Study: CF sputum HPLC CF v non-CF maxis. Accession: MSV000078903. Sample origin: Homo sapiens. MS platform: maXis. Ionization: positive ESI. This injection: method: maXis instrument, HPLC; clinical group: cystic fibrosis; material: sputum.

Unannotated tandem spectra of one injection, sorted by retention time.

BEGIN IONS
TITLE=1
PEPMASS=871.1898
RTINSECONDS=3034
158.9651 151
226.9499 458
242.9225 114
294.9411 80
362.9281 135
430.9145 258
433.0666 89
784.5925 74
808.5836 166
871.1776 999
END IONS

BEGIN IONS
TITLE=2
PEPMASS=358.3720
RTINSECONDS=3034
102.0882 40
106.0851 97
107.0880 28
109.0980 28
270.9821 30
297.3432 35
314.3369 101
340.3546 255
341.3612 82
358.3675 999
END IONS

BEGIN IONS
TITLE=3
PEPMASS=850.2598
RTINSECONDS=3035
223.0629 276
297.0815 249
299.0621 258
355.0697 998
356.0711 328
357.0665 254
371.1009 999
372.1019 344
429.0885 426
445.1179 309
END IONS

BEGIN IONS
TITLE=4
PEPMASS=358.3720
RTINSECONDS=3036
88.0769 244
102.0943 523
106.0882 999
163.0768 279
229.1422 244
297.3586 325
315.3454 279
340.3571 860
341.3638 314
351.8950 302
END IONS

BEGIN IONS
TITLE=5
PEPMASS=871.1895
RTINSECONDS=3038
158.9637 98
184.0748 91
226.9503 445
242.9254 118
362.9236 121
430.9140 264
433.0720 75
746.5038 75
808.5974 88
871.1821 999
END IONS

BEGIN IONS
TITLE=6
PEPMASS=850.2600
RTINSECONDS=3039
223.0631 248
299.0623 265
355.0705 999
356.0702 350
357.0676 208
371.1005 997
372.1022 357
373.0982 225
429.0880 324
445.1194 273
END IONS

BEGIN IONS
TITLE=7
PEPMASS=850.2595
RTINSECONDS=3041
223.0627 288
297.0817 215
299.0617 238
355.0695 999
356.0702 326
357.0680 212
371.1010 953
372.1026 309
429.0890 332
445.1198 257
END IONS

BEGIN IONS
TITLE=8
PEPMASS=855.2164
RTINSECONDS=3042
223.0630 326
297.0818 316
355.0695 999
356.0711 874
357.0673 771
371.1009 941
372.0999 710
373.0990 831
430.0888 308
855.2080 895
END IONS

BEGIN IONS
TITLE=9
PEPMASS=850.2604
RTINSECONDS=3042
223.0632 340
299.0610 247
355.0693 999
356.0700 351
357.0691 184
371.1008 868
372.1017 342
373.0979 207
429.0882 312
445.1193 273
END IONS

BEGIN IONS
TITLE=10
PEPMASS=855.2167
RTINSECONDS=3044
223.0633 235
355.0697 999
356.0703 593
357.0681 544
371.1011 735
372.1015 488
373.0991 478
429.0861 248
430.0877 252
855.2069 690
END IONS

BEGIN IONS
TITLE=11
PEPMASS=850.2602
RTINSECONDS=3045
223.0626 187
297.0817 195
299.0626 257
355.0694 999
356.0706 350
357.0680 200
371.1017 919
372.1010 350
429.0885 319
445.1195 303
END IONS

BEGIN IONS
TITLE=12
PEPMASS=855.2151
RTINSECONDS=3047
297.0814 351
355.0695 999
356.0698 744
357.0671 701
358.0691 294
371.1009 796
372.1005 751
373.1003 615
430.0890 302
855.2081 875
END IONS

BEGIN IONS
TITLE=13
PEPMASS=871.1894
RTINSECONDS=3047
159.1454 114
184.0688 227
226.9500 302
255.2453 114
430.9180 208
498.8997 125
613.3492 110
802.5349 121
808.5778 188
871.1848 999
END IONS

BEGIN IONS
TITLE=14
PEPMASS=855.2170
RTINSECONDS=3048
223.0643 303
355.0700 980
356.0715 635
357.0671 667
371.1017 999
372.1020 645
373.0998 649
445.1207 290
447.1178 287
855.2067 804
END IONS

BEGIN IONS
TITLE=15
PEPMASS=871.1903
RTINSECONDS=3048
123.0779 115
146.9876 120
184.0719 271
226.9504 356
378.9122 146
430.9128 120
530.8587 141
804.4860 115
808.5749 125
871.1865 999
END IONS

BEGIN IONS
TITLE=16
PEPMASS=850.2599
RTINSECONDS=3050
223.0641 297
297.0820 251
299.0613 323
355.0695 884
356.0702 321
371.1007 999
372.1024 434
373.0963 206
429.0866 305
445.1204 283
END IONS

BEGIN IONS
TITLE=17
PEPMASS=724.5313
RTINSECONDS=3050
164.0069 999
184.0740 182
226.9531 240
337.2746 496
339.2857 219
361.2726 338
561.5224 257
585.5187 263
681.4923 277
722.5648 267
END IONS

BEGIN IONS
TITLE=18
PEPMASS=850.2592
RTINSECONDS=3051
223.0634 339
297.0826 292
299.0633 231
355.0696 862
356.0703 355
357.0688 224
371.1014 999
372.1020 388
429.0885 262
445.1192 336
END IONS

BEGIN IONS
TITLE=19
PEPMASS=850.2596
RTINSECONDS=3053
223.0629 258
297.0826 243
299.0615 282
355.0701 999
356.0710 397
357.0668 257
371.0996 853
429.0872 436
430.0908 268
445.1216 266
END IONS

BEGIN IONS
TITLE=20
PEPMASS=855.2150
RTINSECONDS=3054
223.0636 473
299.0608 318
355.0696 646
356.0706 399
357.0688 325
371.1023 630
372.1032 435
373.0992 452
430.0854 554
855.2039 999
END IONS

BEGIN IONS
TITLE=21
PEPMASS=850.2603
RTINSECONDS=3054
184.0745 218
223.0641 323
297.0804 218
299.0612 315
355.0691 999
356.0718 312
371.0998 974
372.1003 363
429.0846 391
445.1200 236
END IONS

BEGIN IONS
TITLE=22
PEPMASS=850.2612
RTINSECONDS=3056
184.0716 372
299.0624 446
355.0701 999
356.0719 304
357.0666 258
371.1018 755
372.1012 328
373.1000 249
429.0866 284
445.1180 278
END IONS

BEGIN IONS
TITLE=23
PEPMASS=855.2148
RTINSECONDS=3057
184.0712 293
299.0608 276
355.0681 918
356.0706 500
357.0693 363
371.1020 366
372.1009 248
373.0981 340
429.0828 232
855.2036 999
END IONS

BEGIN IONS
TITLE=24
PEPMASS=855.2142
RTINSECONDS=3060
184.0710 411
300.0760 205
355.0692 443
356.0717 559
359.0270 237
371.1033 542
372.1041 209
373.0990 266
430.0874 269
855.2079 999
END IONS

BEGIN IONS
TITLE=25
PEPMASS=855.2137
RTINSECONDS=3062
184.0717 281
223.0629 316
300.0608 247
355.0684 501
356.0680 448
371.1034 370
372.1057 448
373.0933 312
429.0854 347
855.2057 999
END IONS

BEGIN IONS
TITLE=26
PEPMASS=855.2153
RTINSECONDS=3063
184.0737 411
223.0613 366
299.0648 490
355.0688 797
356.0720 431
357.0654 999
371.1013 555
373.0956 503
431.0847 411
445.1186 392
END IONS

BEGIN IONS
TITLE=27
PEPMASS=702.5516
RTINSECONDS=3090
109.0993 135
121.0977 102
184.0727 332
264.2636 142
279.2707 133
337.2759 713
338.2758 259
339.2875 999
340.2948 279
364.2601 385
END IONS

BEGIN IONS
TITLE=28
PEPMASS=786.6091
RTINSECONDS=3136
100.1027 61
113.1324 74
158.9612 117
182.8304 68
184.0730 999
185.0825 129
199.1081 74
226.9506 46
542.7702 61
END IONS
